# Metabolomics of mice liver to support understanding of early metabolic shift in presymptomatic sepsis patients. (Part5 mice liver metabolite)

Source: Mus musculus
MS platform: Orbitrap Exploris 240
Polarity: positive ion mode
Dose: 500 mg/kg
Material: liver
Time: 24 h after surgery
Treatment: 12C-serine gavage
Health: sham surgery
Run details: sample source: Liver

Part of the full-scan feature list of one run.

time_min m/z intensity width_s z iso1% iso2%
6.07 616.356 2.7e5 3 3 138 -
6.07 687.712 2.5e5 3 3 116 -
6.07 516.286 1.5e5 3 - - -
6.07 260.160 1.5e5 3 - - -
6.07 492.249 1.5e5 4 - - -
6.08 606.877 1.1e6 3 2 60 -
6.08 302.219 6.8e5 3 - - -
6.08 404.920 5.2e5 3 3 57 -
6.08 478.625 4.4e5 3 3 93 -
6.08 525.651 4.1e5 3 3 119 -
6.08 717.434 3.7e5 3 2 69 -
6.08 643.372 3.4e5 3 2 67 -
6.08 471.256 2.6e5 3 - - -
6.08 515.282 2.5e5 3 - - -
6.08 572.313 2.1e5 4 3 96 -
6.08 535.801 2.0e5 3 2 79 -
6.08 537.265 1.8e5 5 - - -
6.08 606.027 1.6e5 2 - - -
6.08 361.209 1.3e5 3 - - -
6.09 300.199 1.2e6 3 2 31 -
6.09 449.258 7.4e5 3 3 57 -
6.09 354.889 6.6e5 3 3 52 -
6.09 844.995 5.9e5 3 2 93 -
6.09 302.111 5.7e5 3 - - -
6.09 511.250 5.1e5 3 - - -
6.09 673.383 4.9e5 3 2 61 -
6.09 570.993 4.1e5 3 3 87 -
6.09 581.638 3.9e5 3 - - -
6.09 435.271 3.6e5 3 - - -
6.09 407.265 3.4e5 4 - - -
6.09 447.738 2.5e5 3 - - -
6.09 486.612 2.3e5 3 3 81 -
6.09 336.159 2.2e5 3 - - -
6.09 169.086 1.9e5 7 - - -
6.10 406.901 9.7e5 3 3 61 -
6.10 599.391 8.6e5 4 1 33 -
6.10 614.343 4.4e5 4 3 107 -
6.10 441.011 4.0e5 3 - - -
6.10 320.164 2.7e5 3 - - -
6.10 580.995 2.4e5 3 - - -
6.10 474.269 2.3e5 3 - - -
6.10 595.992 2.1e5 3 - - -
6.10 157.083 1.8e5 6 - - -
6.10 304.187 1.6e5 4 - - -
6.11 294.145 1.2e6 3 - - -
6.11 587.345 8.3e5 3 3 110 -
6.11 573.835 7.6e5 3 - - -
6.11 383.222 7.4e5 3 3 69 -
6.11 359.265 5.4e5 3 - - -
6.11 398.245 4.8e5 3 - - -
6.11 710.398 4.7e5 3 2 71 -
6.11 397.994 4.5e5 3 - - -
6.11 544.280 3.7e5 4 2 54 -
6.11 135.102 3.4e5 7 - - -
6.11 440.760 3.4e5 3 2 54 -
6.11 388.254 2.6e5 3 - - -
6.11 117.091 2.5e5 7 - - -
6.11 277.118 1.8e5 3 - - -
6.12 601.331 1.2e6 3 2 62 -
6.12 427.257 1.0e6 3 - - -
6.12 225.121 7.9e5 5 1 9 -
6.12 676.358 6.9e5 3 2 64 -
6.12 393.221 6.8e5 3 2 49 -
6.12 326.168 6.8e5 3 - - -
6.12 502.290 5.8e5 3 - - -
6.12 223.108 5.3e5 3 - - -
6.12 530.324 4.4e5 3 3 100 -
6.12 222.149 3.9e5 3 - - -
6.12 113.096 3.3e5 5 - - -
6.12 322.176 2.5e5 3 - - -
6.12 158.118 2.4e5 5 - - -
6.12 497.278 2.3e5 3 - - -
6.12 852.505 2.0e5 3 - - -
6.12 177.112 1.7e5 3 - - -
6.12 95.085 1.5e5 7 - - -
6.12 115.075 1.3e5 6 - - -
6.12 318.203 1.2e5 3 - - -
6.14 401.251 1.0e6 3 - - -
6.14 396.213 7.9e5 3 - - -
6.14 257.093 7.1e5 3 - - -
6.14 164.074 5.8e5 3 - - -
6.14 466.266 5.4e5 3 - - -
6.14 670.354 3.6e5 3 - - -
6.14 458.309 3.1e5 3 - - -
6.14 313.186 3.0e5 3 - - -
6.14 716.382 2.1e5 3 - - -
6.14 175.090 2.0e5 3 - - -
6.14 727.374 1.6e5 3 - - -
6.14 698.368 1.6e5 3 - - -
6.14 187.108 1.3e5 4 - - -
6.15 199.058 7.0e5 6 - - -
6.15 395.732 5.7e5 3 2 43 -
6.15 474.292 5.5e5 3 - - -
6.15 276.134 4.9e5 4 - - -
6.15 314.181 4.9e5 3 - - -
6.15 640.839 4.6e5 3 2 61 -
6.15 297.154 4.3e5 3 - - -
6.15 536.264 4.3e5 3 - - -
6.15 598.017 3.5e5 3 - - -
6.15 516.760 2.9e5 2 2 55 -
6.15 448.764 2.9e5 3 - - -
6.15 449.015 2.7e5 3 - - -
6.15 132.102 2.2e5 5 - - -
6.15 414.236 1.8e5 3 - - -
6.16 690.387 1.4e6 3 2 120 -
6.16 552.711 8.5e5 3 - - -
6.16 253.152 8.3e5 3 - - -
6.16 283.129 7.9e5 3 - - -
6.16 691.138 7.8e5 3 - - -
6.16 545.818 7.8e5 3 2 55 -
6.16 677.389 7.3e5 3 3 137 -
6.16 552.912 6.9e5 3 - - -
6.16 552.510 6.7e5 3 - - -
6.16 387.296 5.2e5 3 - - -
6.16 227.079 4.9e5 3 - - -
6.16 417.235 4.7e5 3 - - -
6.16 508.544 4.0e5 3 - - -
6.16 400.201 3.8e5 3 - - -
6.16 920.180 3.6e5 3 3 142 -
6.16 553.112 3.6e5 3 - - -
6.16 262.119 3.5e5 4 - - -
6.16 352.187 3.4e5 3 - - -
6.16 130.086 3.0e5 4 - - -
6.16 508.294 2.8e5 3 2 92 -
6.16 72.081 2.6e5 3 - - -
6.16 759.748 2.2e5 3 - - -
6.16 703.866 1.8e5 3 - - -
6.16 600.662 1.7e5 2 - - -
6.16 445.636 1.6e5 5 - - -
6.16 251.137 1.5e5 4 - - -
6.16 282.170 1.4e5 3 - - -
6.16 584.611 1.4e5 3 - - -
6.16 331.198 1.3e5 3 - - -
6.17 368.229 9.0e5 3 1 21 -
6.17 588.852 7.9e5 3 2 59 -
6.17 328.732 5.6e5 3 - - -
6.17 465.798 4.8e5 3 - - -
6.17 554.797 4.4e5 2 2 43 -
6.17 400.880 4.4e5 3 3 69 -
6.17 644.336 3.9e5 3 - - -
6.17 570.315 3.8e5 3 - - -
6.17 532.061 3.1e5 3 - - -
6.17 302.219 2.9e5 2 - - -
6.17 201.123 2.4e5 3 - - -
6.17 570.063 1.9e5 3 - - -
6.17 179.128 1.6e5 3 - - -
6.18 531.560 1.2e6 3 - - -
6.18 247.165 1.2e6 3 - - -
6.18 192.069 1.2e6 3 - - -
6.18 415.748 1.2e6 3 2 47 -
6.18 531.309 9.5e5 3 2 81 -
6.18 144.065 8.6e5 3 - - -
6.18 592.017 6.1e5 3 3 106 -
6.18 645.366 5.6e5 3 2 56 -
6.18 312.153 4.8e5 3 - - -
6.18 444.515 4.7e5 3 - - -
6.18 174.058 4.6e5 3 - - -
6.18 444.265 4.2e5 3 - - -
6.18 290.171 3.8e5 4 - - -
6.18 253.118 3.4e5 3 - - -
6.18 150.058 3.2e5 4 - - -
6.18 104.053 3.1e5 4 - - -
6.18 712.646 2.8e5 3 - - -
6.18 434.257 2.6e5 3 - - -
6.18 712.395 2.1e5 3 - - -
6.18 712.144 1.9e5 3 - - -
6.19 117.055 1.3e6 5 - - -
6.19 166.086 9.9e5 3 - - -
6.19 274.176 6.7e5 3 - - -
6.19 296.158 6.6e5 3 - - -
6.19 214.051 6.3e5 3 - - -
6.19 259.105 5.9e5 3 - - -
6.19 635.692 4.7e5 2 3 102 -
6.19 527.805 4.6e5 3 - - -
6.19 453.930 4.3e5 2 3 59 -
6.19 551.294 4.3e5 3 - - -
6.19 185.128 4.3e5 2 - - -
6.19 209.138 3.3e5 3 - - -
6.19 680.391 2.1e5 3 - - -
6.19 450.950 1.9e5 2 - - -
6.19 345.213 1.8e5 5 - - -
6.19 671.371 1.4e5 4 - - -
6.20 594.846 8.6e5 3 2 62 -
6.20 523.324 4.0e5 3 - - -
6.20 410.719 4.0e5 3 2 50 -
6.20 473.761 3.3e5 2 - - -
6.20 439.267 2.7e5 3 - - -
6.20 605.838 1.9e5 3 - - -
6.20 579.799 1.6e5 3 2 52 -
6.20 779.472 1.5e5 3 - - -
6.21 456.282 1.5e6 3 1 23 -
6.21 371.716 1.1e6 3 2 34 -
6.21 599.391 8.3e5 3 1 35 -
6.21 265.122 6.3e5 3 - - -
6.21 300.700 6.1e5 3 - - -
6.21 593.344 3.1e5 3 3 92 -
6.21 669.376 2.6e5 3 3 103 -
6.21 478.264 2.5e5 3 - - -
6.21 563.329 2.2e5 2 - - -
6.21 608.010 2.0e5 3 - - -
6.21 472.240 1.7e5 3 - - -
6.21 332.182 1.6e5 6 - - -
6.22 534.813 1.3e6 3 2 86 -
6.22 509.794 1.3e6 3 2 47 -
6.22 712.749 1.2e6 3 3 123 -
6.22 616.856 8.0e5 3 2 60 -
6.22 588.073 7.3e5 3 - - -
6.22 289.116 6.6e5 5 - - -
6.22 408.740 6.2e5 3 2 40 -
6.22 472.324 5.5e5 3 1 23 -
6.22 233.150 4.0e5 3 - - -
6.22 549.986 3.8e5 3 3 94 -
6.22 411.573 3.0e5 3 3 55 -
6.22 374.238 2.4e5 4 - - -
6.22 520.784 2.3e5 3 - - -
6.22 428.252 1.8e5 5 - - -
6.22 357.212 1.8e5 4 - - -
6.22 764.140 1.7e5 3 2 149 -
6.22 435.272 1.5e5 4 - - -
6.22 609.829 1.4e5 2 - - -
6.22 316.176 1.4e5 3 - - -
6.24 324.156 1.4e6 3 1 15 -
6.24 647.398 6.0e5 3 3 104 -
6.24 587.822 5.5e5 3 2 85 -
6.24 415.261 4.0e5 3 - - -
6.24 459.264 3.9e5 2 2 46 -
6.24 764.390 3.0e5 3 - - -
6.24 652.871 3.0e5 3 - - -
6.24 783.428 2.7e5 3 3 118 -
6.24 196.097 2.0e5 3 - - -
6.24 390.735 1.9e5 3 - - -
6.24 335.218 1.7e5 3 - - -
6.24 485.269 1.7e5 3 - - -
6.25 658.377 1.1e6 3 - - -
6.25 822.218 1.1e6 3 2 64 -
6.25 822.469 1.0e6 3 - - -
6.25 657.775 1.0e6 3 1 18 -
6.25 380.229 7.9e5 3 2 42 -
6.25 529.651 6.9e5 3 3 106 -
6.25 548.481 6.7e5 2 3 54 -
6.25 548.648 6.3e5 3 - - -
6.25 821.967 6.2e5 3 1 59 -
6.25 442.790 5.9e5 3 - - -
6.25 658.577 5.7e5 3 - - -
6.25 343.198 5.0e5 3 - - -
6.25 548.315 2.8e5 2 - - -
6.25 491.250 2.7e5 3 - - -
6.25 290.171 2.4e5 3 - - -
6.25 288.155 2.0e5 3 - - -
6.25 668.961 1.8e5 3 - - -
6.25 662.374 1.7e5 4 - - -
6.25 310.137 1.5e5 3 - - -
6.26 261.127 1.5e6 3 - - -
6.26 715.365 5.7e5 3 2 75 -
6.26 372.187 5.6e5 3 - - -
6.26 332.218 4.5e5 3 - - -
6.26 296.158 4.3e5 3 - - -
6.26 349.550 2.8e5 3 3 71 -
6.26 561.315 2.8e5 2 - - -
6.26 354.200 2.6e5 3 - - -
6.26 185.128 2.4e5 3 - - -
6.26 314.207 2.2e5 3 - - -
6.26 378.724 1.8e5 3 - - -
6.26 551.283 1.6e5 3 - - -
6.27 508.272 6.1e5 3 3 120 -
6.27 581.337 6.0e5 3 - - -
6.27 485.640 5.6e5 3 3 71 -
6.27 297.145 5.3e5 2 - - -
6.27 516.727 5.2e5 3 - - -
6.27 419.244 3.9e5 3 - - -
6.27 354.706 3.9e5 3 2 37 -
6.27 637.355 2.7e5 3 - - -
6.27 761.906 2.4e5 3 2 85 -
6.27 530.293 2.3e5 3 - - -
6.28 281.113 1.4e6 3 - - -
6.28 147.076 1.3e6 3 - - -
6.28 320.128 1.2e6 3 - - -
6.28 342.110 6.9e5 3 - - -
6.28 209.138 3.4e5 3 - - -
6.28 536.809 2.9e5 2 - - -
6.28 693.593 2.3e5 3 - - -
6.28 689.360 2.1e5 3 - - -
6.29 326.169 1.3e6 3 - - -
6.29 581.988 6.2e5 4 3 80 -
6.29 329.218 5.7e5 3 - - -
6.29 215.139 4.0e5 3 - - -
6.29 348.138 3.8e5 3 - - -
6.29 187.144 1.7e5 5 - - -
6.29 612.344 1.7e5 3 - - -
6.29 798.080 1.3e5 3 3 106 -
6.30 606.323 1.0e6 3 2 61 -
6.30 575.491 8.5e5 3 - - -
6.30 625.003 8.0e5 3 3 102 -
6.30 701.373 7.4e5 3 - - -
6.30 275.160 7.2e5 3 - - -
6.30 695.185 6.4e5 3 - - -
6.30 576.160 5.7e5 3 - - -
6.30 694.985 5.5e5 3 - - -
6.30 701.572 5.2e5 3 - - -
6.30 527.355 4.6e5 3 - - -
6.30 701.773 4.3e5 3 - - -
6.30 482.774 4.2e5 4 2 36 -
6.30 701.172 3.9e5 3 - - -
6.30 371.193 3.0e5 3 - - -
6.30 321.850 3.0e5 3 - - -
6.30 695.587 2.8e5 3 - - -
6.30 868.730 2.8e5 3 - - -
6.30 584.645 2.6e5 3 - - -
6.30 478.941 2.5e5 3 - - -
6.30 694.785 2.3e5 3 - - -
6.30 868.480 2.2e5 3 2 56 -
6.30 707.714 2.2e5 3 - - -
6.30 876.714 2.0e5 3 - - -
6.30 584.812 1.9e5 3 - - -
6.30 579.323 1.5e5 5 - - -
6.31 539.302 1.3e6 3 3 73 -
6.31 481.941 1.1e6 3 - - -
6.31 213.160 1.0e6 3 - - -
6.31 441.788 9.9e5 3 2 47 -
6.31 534.262 7.5e5 3 2 56 -
6.31 648.682 6.8e5 3 3 113 -
6.31 358.207 6.7e5 3 - - -
6.31 722.407 5.9e5 3 2 96 -
6.31 486.309 4.9e5 4 3 73 -
6.31 389.235 4.5e5 3 - - -
6.31 293.150 4.1e5 3 - - -
6.31 808.451 3.7e5 3 2 87 -
6.31 227.175 3.6e5 5 - - -
6.31 629.675 3.5e5 3 - - -
6.31 505.954 3.5e5 2 - - -
6.31 482.609 3.4e5 3 - - -
6.31 386.245 3.0e5 3 - - -
6.31 566.336 2.6e5 3 - - -
6.31 330.212 1.8e5 3 - - -
6.31 872.476 1.4e5 3 - - -
6.32 500.356 1.3e6 3 - - -
6.32 308.161 1.3e6 3 - - -
6.32 72.081 7.4e5 3 - - -
6.32 704.796 7.2e5 3 - - -
6.32 289.116 6.4e5 3 - - -
6.32 704.997 6.1e5 3 - - -
6.32 642.316 6.0e5 3 2 89 -
6.32 705.198 5.5e5 3 - - -
6.32 880.744 5.3e5 2 - - -
6.32 239.137 4.7e5 3 - - -
6.32 330.143 4.2e5 3 - - -
6.32 880.994 4.2e5 3 - - -
6.32 546.966 4.1e5 3 3 90 -
6.32 554.313 3.7e5 3 3 105 -
6.32 704.596 3.6e5 3 - - -
6.32 534.323 3.2e5 3 - - -
6.32 409.208 2.9e5 3 - - -
6.32 132.102 2.9e5 4 - - -
6.32 587.498 2.8e5 3 3 79 -
6.32 331.095 2.8e5 3 - - -
6.32 169.086 2.7e5 4 - - -
6.32 185.165 2.7e5 3 - - -
6.32 294.861 2.1e5 4 - - -
6.32 269.126 2.0e5 3 - - -
6.32 587.331 1.5e5 5 - - -
6.32 767.441 1.3e5 5 - - -
6.32 691.704 1.3e5 4 - - -
6.34 295.165 7.7e5 3 - - -
6.34 750.884 7.0e5 3 2 87 -
6.34 612.846 6.0e5 3 2 59 -
6.34 392.182 5.5e5 3 - - -
6.34 235.670 4.1e5 3 - - -
6.34 183.102 3.9e5 5 - - -
6.34 673.039 3.7e5 3 3 108 -
6.34 452.237 3.0e5 3 2 58 -
6.34 834.428 3.0e5 3 - - -
6.34 470.334 2.9e5 3 - - -
6.34 468.288 2.2e5 3 - - -
6.34 300.192 1.9e5 5 - - -
6.35 259.105 1.4e6 3 - - -
6.35 353.722 3.8e5 3 - - -
6.35 643.365 3.1e5 4 - - -
6.35 412.159 3.1e5 3 - - -
6.35 670.370 3.0e5 3 - - -
6.35 694.905 2.8e5 3 - - -
6.35 390.177 2.8e5 3 - - -
6.35 269.095 2.5e5 3 - - -
6.35 388.724 2.4e5 3 - - -
6.35 172.133 2.1e5 4 - - -
6.35 685.114 1.6e5 3 - - -
6.35 655.854 1.2e5 3 2 126 -
6.36 659.384 6.7e5 3 2 88 -
6.36 292.129 5.7e5 3 - - -
6.36 678.339 5.7e5 3 2 74 -
6.36 573.813 5.6e5 3 2 66 -
6.36 726.895 5.5e5 3 2 72 -
6.36 464.196 4.9e5 3 - - -
6.36 364.700 4.0e5 3 - - -
6.36 731.394 3.5e5 3 3 124 -
6.36 439.923 2.8e5 3 3 98 -
6.36 418.265 2.6e5 3 - - -
6.36 372.214 2.6e5 3 - - -
6.36 321.192 2.4e5 3 - - -
6.36 837.706 2.0e5 3 - - -
6.36 570.305 1.8e5 3 - - -
